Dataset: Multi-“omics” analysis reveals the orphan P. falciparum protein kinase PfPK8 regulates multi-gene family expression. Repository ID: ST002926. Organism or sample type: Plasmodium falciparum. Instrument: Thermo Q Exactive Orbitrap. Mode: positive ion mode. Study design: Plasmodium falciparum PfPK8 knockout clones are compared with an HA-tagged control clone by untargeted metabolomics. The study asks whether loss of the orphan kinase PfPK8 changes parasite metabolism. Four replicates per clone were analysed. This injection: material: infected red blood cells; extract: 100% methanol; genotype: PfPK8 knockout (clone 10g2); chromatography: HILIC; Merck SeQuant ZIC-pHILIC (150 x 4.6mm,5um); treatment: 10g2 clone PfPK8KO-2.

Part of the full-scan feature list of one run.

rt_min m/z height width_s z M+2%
19.67 120.966 1.6e5 8 - -
19.67 239.127 1.2e5 54 - -
19.76 340.215 4.7e5 6 2 -
19.76 104.099 3.7e5 4 - -
19.76 340.316 2.3e5 13 2 -
19.76 104.117 2.1e5 12 - -
19.76 453.275 1.7e5 12 - -
19.81 104.114 2.2e5 9 - -
19.83 195.122 1.5e5 85 - -
19.88 104.098 1.4e5 4 - -
20.00 267.107 2.4e5 32 - -
20.00 340.191 1.2e5 21 - -
20.03 266.115 6.7e5 35 - -
20.04 100.112 3.2e5 43 - -
20.11 122.071 4.9e5 37 - -
20.11 144.048 1.6e5 32 - -
20.13 453.411 1.7e5 31 - -
20.21 334.259 1.2e5 13 - -
20.26 340.304 5.7e5 8 - -
20.26 340.203 2.5e5 7 - -
20.26 244.154 2.4e5 238 - -
20.26 114.055 2.0e5 77 - -
20.26 307.212 1.4e5 77 - -
20.28 300.202 2.2e5 139 - -
20.28 186.136 1.3e5 32 - -
20.28 348.756 1.2e5 35 - -
20.33 340.215 4.0e5 21 - -
20.33 453.276 1.3e5 23 - -
20.35 374.236 3.2e5 415 - -
20.37 351.250 1.4e5 34 - -
20.38 340.313 2.2e5 8 - -
20.40 300.706 1.4e5 8 - -
20.40 339.753 1.2e5 17 - -
20.43 372.249 5.8e5 425 - -
20.43 302.565 1.7e5 26 - -
20.43 347.249 1.2e5 55 - -
20.45 358.233 1.3e5 87 1 -
20.56 131.129 6.3e5 266 - -
20.56 340.717 1.6e5 22 - -
20.56 356.756 1.1e5 58 - -
20.57 340.303 4.1e5 14 2 -
20.59 340.205 3.0e5 12 2 -
20.71 340.225 2.7e5 8 - -
20.80 340.716 1.3e5 8 - -
20.81 100.112 1.4e5 4 - -
20.87 100.112 1.6e5 39 - -
20.87 105.029 1.3e5 4 - -
20.87 89.107 1.2e5 114 - -
20.89 340.224 2.9e5 7 - -
20.89 340.314 2.7e5 3 2 -
20.89 453.276 1.3e5 34 - -
20.90 340.216 3.8e5 13 - -
20.99 340.315 1.6e5 7 - -
21.02 185.129 3.9e5 14 - -
21.06 331.148 2.7e5 31 - -
21.07 179.128 1.3e6 12 - -
21.07 369.249 7.7e5 14 1 -
21.07 104.071 2.8e5 52 - -
21.13 179.630 2.4e5 12 - -
21.18 175.144 5.6e5 13 1 -
21.25 257.933 1.6e5 11 - -
21.25 340.717 1.6e5 26 - -
21.28 204.154 1.6e5 14 - -
21.43 189.142 1.7e5 8 - -
21.43 340.717 1.2e5 15 - -
21.49 298.187 1.5e5 18 - -
21.57 340.314 1.5e5 6 - -
21.63 340.225 2.0e5 28 - -
21.70 123.040 4.1e5 236 - -
21.71 340.316 1.2e5 7 - -
21.82 340.215 2.8e5 7 - -
21.82 340.294 1.8e5 15 - -
21.87 246.181 1.0e6 12 1 -
21.99 116.071 1.0e6 13 1 -
22.01 115.087 2.5e5 12 - -
22.01 146.165 1.7e5 161 - -
22.03 155.079 1.5e5 11 - -
22.03 122.006 1.2e5 123 - -
22.07 252.163 4.6e5 10 2 -
22.07 340.302 2.0e5 17 2 -
22.15 161.128 1.9e5 10 - -
22.26 340.304 1.5e5 17 - -
22.35 189.135 1.6e5 15 - -
22.35 97.991 1.3e5 128 - -
22.38 141.051 1.2e5 62 - -
22.47 255.097 1.9e5 22 1 -
22.58 209.075 1.5e5 25 - -
22.58 147.098 1.4e5 5 - -
22.59 267.060 1.2e5 25 - -
22.63 147.126 4.3e5 12 - -
22.63 191.077 2.4e5 22 - -
22.63 147.132 1.4e5 7 - -
22.64 147.100 4.9e5 11 1 -
22.64 185.069 3.7e5 17 1 -
22.64 413.165 1.4e5 14 - -
22.64 340.216 1.2e5 19 - -
22.66 316.188 1.2e5 14 - -
22.66 477.271 1.2e5 11 - -
22.68 293.218 1.3e6 11 1 -
22.68 191.102 2.7e5 11 1 -
22.68 129.102 2.3e5 13 1 -
22.68 148.110 2.0e5 14 - -
22.68 461.293 1.7e5 9 1 20
22.70 315.201 2.9e5 13 - -
22.70 391.185 1.9e5 13 - -
22.71 147.103 3.7e5 8 1 -
22.71 315.187 3.5e5 14 - -
22.71 210.109 3.1e5 22 - -
22.71 147.128 2.8e5 7 - -
22.71 331.165 1.6e5 13 1 -
22.71 337.169 1.3e5 15 - -
22.71 226.086 1.2e5 21 - -
22.73 147.093 1.2e5 7 - -
23.23 217.068 1.9e5 38 - -
23.62 213.075 1.4e5 20 - -
23.64 197.101 7.0e5 22 - -
23.64 175.102 6.6e5 11 1 -
23.64 371.214 2.4e5 14 - -
23.64 175.180 1.3e5 9 - -
23.66 176.116 4.6e5 22 - -
23.67 349.230 8.7e5 12 1 -
23.67 219.109 2.1e5 18 - -
23.69 219.083 1.5e5 24 - -
23.69 158.091 1.1e5 17 - -
23.71 238.115 2.7e5 21 1 14
23.71 175.144 2.2e5 9 - -
23.71 175.090 1.5e5 7 - -
23.73 175.058 1.2e5 8 - -
23.74 175.135 8.2e5 13 - -
23.81 175.135 4.8e5 8 - -
25.12 239.139 1.5e5 138 - -
25.29 141.051 1.5e5 119 - -
25.83 186.944 1.6e5 12 1 16
25.87 217.068 2.3e5 30 1 -
25.87 292.908 1.4e5 8 1 13
25.90 205.068 2.4e5 28 - -
26.10 413.790 1.4e5 29 - -
26.12 409.230 1.8e5 30 - -
26.12 128.934 1.6e5 9 - -
26.12 128.993 1.3e5 7 - -
26.12 173.078 1.3e5 23 - -
26.15 128.942 1.1e6 15 - -
26.15 168.930 3.7e5 16 - -
26.15 234.077 3.5e5 27 - -
26.15 1105.739 2.0e5 10 - -
26.15 553.814 1.3e5 10 - -
26.17 801.815 3.8e5 12 - -
26.17 234.892 3.2e5 15 - -
26.17 622.357 2.7e5 10 2 -
26.17 453.892 2.5e5 14 - -
26.17 276.914 2.3e5 16 - -
26.17 359.922 1.8e5 13 - -
26.17 128.990 1.8e5 17 - -
26.17 414.362 1.3e5 10 - -
26.18 758.820 1.1e6 14 - -
26.18 643.838 1.1e6 12 - -
26.18 128.961 9.6e5 5 - -
26.18 530.828 8.3e5 15 - -
26.18 549.868 3.9e5 15 1 -
26.18 319.903 3.6e5 16 - -
26.18 106.971 3.4e5 18 - -
26.18 435.854 3.0e5 13 - -
26.18 665.819 2.9e5 13 - -
26.18 1094.748 2.7e5 13 1 -
26.18 382.875 2.6e5 12 - -
26.18 782.774 2.5e5 14 - -
26.18 487.870 1.9e5 16 - -
26.18 466.887 1.8e5 11 - -
26.18 88.979 1.4e5 8 - -
26.18 253.932 1.2e5 17 - -
26.20 738.811 1.2e6 13 - -
26.20 413.860 9.9e5 12 - -
26.20 705.838 9.3e5 13 - -
26.20 822.794 8.3e5 14 1 -
26.20 811.803 7.0e5 13 1 -
26.20 444.874 5.6e5 13 - -
26.20 853.794 5.3e5 13 1 -
26.20 698.797 4.9e5 11 1 -
26.20 497.855 3.4e5 12 - -
26.20 937.776 3.4e5 14 1 -
26.20 1021.758 3.3e5 12 - -
26.20 948.769 2.6e5 14 - -
26.20 664.348 2.6e5 10 2 -
26.20 844.775 2.1e5 13 - -
26.20 928.757 2.0e5 13 - -
26.20 1178.727 1.9e5 11 - -
26.20 1116.735 1.8e5 15 - -
26.20 1012.741 1.7e5 6 - -
26.20 541.819 1.7e5 10 - -
26.20 488.839 1.6e5 11 - -
26.20 602.349 1.5e5 14 2 -
26.20 832.313 1.5e5 10 - -
26.20 969.276 1.5e5 7 2 -
26.20 980.265 1.5e5 6 - -
26.20 1083.755 1.5e5 9 - -
26.20 790.322 1.3e5 11 - -
26.20 287.900 1.3e5 12 - -
26.20 529.358 1.2e5 6 - -
26.20 1041.765 1.1e5 9 - -
26.22 663.847 1.1e6 13 1 -
26.22 506.874 8.8e5 13 1 -
26.22 727.820 8.0e5 14 - -
26.22 946.794 7.9e5 12 1 -
26.22 208.938 7.7e5 16 - -
26.22 769.812 7.2e5 13 1 -
26.22 517.864 6.5e5 14 - -
26.22 789.820 6.0e5 12 1 -
26.22 495.883 5.4e5 14 - -
26.22 696.815 5.0e5 12 - -
26.22 895.785 4.9e5 14 1 -
26.22 760.793 4.3e5 12 - -
26.22 360.893 4.2e5 13 - -
26.22 528.854 4.2e5 14 - -
26.22 979.767 3.0e5 13 - -
26.22 398.885 2.9e5 17 - -
26.22 1074.739 2.7e5 13 - -
26.22 1063.747 2.5e5 11 - -
26.22 1158.718 2.5e5 12 - -
26.22 720.774 2.4e5 13 - -
26.22 957.784 2.4e5 14 - -
26.22 707.811 2.4e5 13 - -
26.22 833.783 2.1e5 9 - -
26.22 706.339 2.0e5 11 - -
26.22 320.904 2.0e5 18 - -
26.22 391.891 2.0e5 13 - -
26.22 644.339 1.9e5 5 2 -
26.22 938.277 1.8e5 5 - -
26.22 561.829 1.7e5 9 - -
26.22 477.845 1.6e5 11 - -
26.22 645.812 1.5e5 9 - -
26.22 917.766 1.5e5 7 - -
26.22 854.293 1.4e5 6 2 -
26.22 812.304 1.3e5 13 2 -
26.22 959.757 1.3e5 13 - -
26.22 729.792 1.3e5 6 - -
26.22 613.340 1.3e5 7 - -
26.22 634.815 1.3e5 8 - -
26.22 781.303 1.2e5 5 - -
26.22 1127.717 1.1e5 6 - -
26.23 579.865 1.1e6 14 1 -
26.23 968.777 1.1e6 13 1 5
26.23 842.803 1.0e6 12 1 -
26.23 685.829 9.9e5 12 1 -
26.23 601.847 9.5e5 14 1 -
26.23 475.873 8.4e5 14 - -
26.23 862.812 8.3e5 14 1 -
26.23 747.829 8.2e5 12 1 -
26.23 559.856 8.1e5 13 1 -
26.23 1052.758 7.0e5 12 1 7
26.23 906.775 6.9e5 13 1 -
26.23 466.843 6.4e5 10 - -
26.23 831.812 5.6e5 11 1 -
26.23 636.792 5.5e5 14 - -
26.23 1136.740 5.1e5 13 1 19
26.23 623.828 4.3e5 11 - -
26.23 873.803 4.1e5 12 - -
26.23 1114.759 3.8e5 13 - -
26.23 915.794 3.7e5 13 - -
26.23 1010.767 3.5e5 13 - -
26.23 1220.723 2.8e5 14 - -
26.23 864.784 2.8e5 14 - -
26.23 885.295 2.1e5 10 2 -
26.23 770.312 2.0e5 7 - -
26.23 749.801 2.0e5 6 - -
26.23 748.331 2.0e5 11 2 -
26.23 804.756 1.9e5 11 - -
26.23 549.366 1.7e5 16 - -
26.23 927.286 1.7e5 14 2 -
26.23 538.375 1.6e5 11 2 -
26.23 314.903 1.6e5 16 - -
26.23 1231.710 1.5e5 10 - -
26.23 329.891 1.4e5 16 - -
26.23 1189.720 1.3e5 16 - -
26.23 874.304 1.3e5 12 - -
26.25 486.837 1.2e6 16 - -
26.25 358.893 1.0e6 17 - -
26.25 676.811 9.4e5 15 - -
26.25 537.874 8.1e5 14 1 -
26.25 658.774 7.5e5 16 - -
26.25 1030.777 6.3e5 14 1 -
26.25 612.835 5.0e5 14 - -
26.25 581.837 4.1e5 13 - -
26.25 393.863 3.9e5 13 - -
26.25 539.846 3.8e5 14 - -
26.25 592.798 3.7e5 17 - -
26.25 499.827 3.3e5 10 - -
26.25 455.865 3.2e5 14 - -
26.25 759.322 3.1e5 11 2 -
26.25 422.891 3.0e5 16 - -
26.25 717.330 2.8e5 14 - -
26.25 633.349 2.5e5 14 - -
26.25 550.836 2.5e5 9 - -
26.25 801.313 2.3e5 10 - -
26.25 591.357 2.2e5 13 2 -
26.25 843.303 2.1e5 11 2 -
26.25 519.836 2.0e5 11 - -
26.25 307.896 1.9e5 12 - -
26.25 507.375 1.9e5 12 - -
26.25 1032.752 1.7e5 14 - -
26.25 999.774 1.7e5 8 - -
26.25 447.348 1.7e5 11 - -
26.25 1242.700 1.5e5 9 - -
26.25 88.979 1.5e5 7 - -
26.25 896.285 1.5e5 8 - -
26.25 518.367 1.5e5 12 - -
26.25 603.819 1.4e5 7 - -
26.25 697.322 1.2e5 8 - -
26.25 476.375 1.1e5 7 - -
26.26 128.963 1.3e6 6 - -
26.26 590.856 1.2e6 15 1 -
26.26 592.829 8.4e5 14 1 -
26.26 614.810 6.3e5 14 - -
26.26 926.785 5.3e5 15 - -
26.26 168.961 4.3e5 6 - -
26.26 990.758 4.2e5 12 - -
26.26 234.942 3.7e5 8 - -
26.26 675.340 3.5e5 12 2 -
26.26 780.798 3.5e5 14 - -
26.26 168.927 2.5e5 9 - -
26.26 728.321 2.1e5 7 2 -
26.26 686.330 2.1e5 9 2 -
26.26 580.367 1.8e5 14 - -
26.26 568.874 1.6e5 11 - -
26.26 296.953 1.5e5 4 - -
26.26 875.774 1.5e5 9 - -
26.26 739.813 1.3e5 11 - -
26.26 496.385 1.3e5 7 - -
26.28 433.882 4.0e5 15 - -
26.28 371.882 3.8e5 16 - -
26.28 128.972 2.4e5 10 - -
26.28 791.794 2.0e5 7 - -
26.28 560.357 1.5e5 10 2 -
26.28 1147.727 1.5e5 13 - -
26.28 509.850 1.1e5 13 - -
26.31 128.945 5.6e5 4 - -
26.52 146.081 1.9e5 111 - -
26.52 217.068 1.7e5 22 - -
26.57 292.908 1.2e5 11 1 -
26.59 186.944 1.2e5 24 - -
26.63 250.892 1.7e5 8 - -
26.64 184.920 2.0e5 9 - -
26.66 144.927 6.5e5 9 - -
26.68 266.866 1.6e5 7 - -
26.70 200.894 2.2e5 7 - -
26.72 282.840 2.2e5 7 - -
26.74 160.901 9.1e5 26 - -
26.74 260.858 1.5e5 22 - -
26.74 162.899 1.3e5 26 - -
26.75 216.868 3.0e5 24 - -
26.75 360.814 1.3e5 38 - -
26.77 298.813 2.8e5 38 - -
26.77 622.727 1.4e5 36 - -
26.88 176.855 1.1e5 8 - -
26.91 640.699 3.5e5 17 1 -
26.92 138.919 8.9e5 24 - -
26.92 338.832 8.1e5 17 - -
26.92 96.928 8.1e5 12 - -
26.92 638.701 6.1e5 19 - -
26.92 438.788 5.8e5 17 1 38
26.92 250.051 5.6e5 28 1 11
26.92 538.744 3.7e5 15 - -
26.92 370.753 3.0e5 14 - -
26.92 414.743 2.7e5 15 - -
26.92 478.742 2.4e5 15 - -
26.92 452.699 2.3e5 14 - -
26.92 176.892 2.3e5 16 - -
26.92 238.876 2.1e5 16 - -
26.92 776.613 2.0e5 20 1 75
26.92 876.569 1.9e5 15 1 -
26.92 740.655 1.9e5 17 1 27
26.92 578.698 1.8e5 18 - -
26.92 140.917 1.3e5 23 - -
26.92 840.612 1.3e5 15 - -
26.94 376.788 1.2e6 15 1 35
26.94 232.842 1.1e6 16 - -
26.94 340.830 2.5e5 16 - -
26.94 372.752 1.6e5 13 - -
26.94 454.697 1.3e5 14 - -
26.96 314.787 1.1e6 16 1 38
26.96 676.656 3.4e5 19 1 60
26.96 234.840 3.3e5 16 - -
26.96 576.700 3.0e5 21 - -
26.96 180.871 1.7e5 17 - -
26.97 476.744 5.1e5 16 - -
26.97 738.658 2.6e5 18 - -
26.97 838.615 1.6e5 17 1 -
26.97 540.743 1.6e5 15 - -
26.97 514.699 1.3e5 21 - -
26.97 878.567 1.3e5 18 - -
26.97 416.741 1.3e5 14 - -
26.99 176.862 1.6e5 12 - -
27.04 221.042 1.8e5 66 - -
27.04 94.936 1.5e5 17 - -
27.30 233.042 1.5e5 87 - -
27.36 200.894 1.2e5 25 - -
27.36 282.840 1.2e5 16 - -
27.53 144.927 2.8e5 35 - -
27.66 123.040 1.4e5 41 - -
27.68 119.085 1.2e5 103 - -
27.72 166.050 2.4e5 49 1 -
